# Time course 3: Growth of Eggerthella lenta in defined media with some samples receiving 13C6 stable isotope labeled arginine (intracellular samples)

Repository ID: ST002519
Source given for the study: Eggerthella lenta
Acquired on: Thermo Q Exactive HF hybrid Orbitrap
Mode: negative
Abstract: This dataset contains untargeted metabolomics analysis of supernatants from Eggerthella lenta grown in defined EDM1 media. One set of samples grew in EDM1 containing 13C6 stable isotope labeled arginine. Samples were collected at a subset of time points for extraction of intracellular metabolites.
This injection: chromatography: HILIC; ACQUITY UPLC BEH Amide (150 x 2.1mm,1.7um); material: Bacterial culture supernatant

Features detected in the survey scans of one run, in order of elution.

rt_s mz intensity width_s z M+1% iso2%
411 401.7301 1.8e4 13 - - -
411 318.7790 1.8e4 11 - - -
411 299.7305 1.7e4 12 - - -
411 292.8368 1.6e4 42 - - -
411 278.8285 1.4e4 21 - - -
411 117.0557 1.3e4 6 - - -
411 145.9561 1.2e4 12 - - -
411 161.9355 1.0e4 10 - - -
411 113.9484 1.0e4 6 - - -
411 320.7709 9.7e3 4 - - -
412 144.8932 5.2e4 5 - - -
412 100.9296 4.8e4 14 - - -
412 144.9164 4.4e4 11 - - -
412 297.7335 2.9e4 12 - - -
412 343.7159 2.1e4 7 - - -
412 232.8256 2.1e4 12 - - -
412 237.8176 1.9e4 12 - - -
412 356.8310 1.4e4 6 - - -
412 355.7477 1.4e4 7 - - -
412 101.9524 1.4e4 16 - - -
412 257.9242 1.4e4 16 - - -
412 119.0236 8.3e3 6 - - -
413 235.8202 4.2e4 14 - - -
413 304.8814 1.4e4 8 - - -
413 144.9295 5.5e4 44 - - -
413 96.9602 5.0e4 35 - - -
413 157.8628 3.7e4 17 - - -
413 115.0401 3.5e4 3 - - -
413 159.9392 2.6e4 18 - - -
413 246.8645 2.3e4 19 - - -
413 236.9297 2.2e4 9 - - -
413 166.8946 2.0e4 17 - - -
413 191.8584 1.9e4 18 - - -
413 265.9559 1.7e4 8 - - -
413 183.8561 1.3e4 6 - - -
414 144.9296 5.1e4 15 - - -
414 198.8645 4.9e4 14 - - -
414 241.7936 4.9e4 16 - - -
414 245.8490 3.7e4 13 - - -
414 321.7680 3.7e4 15 - - -
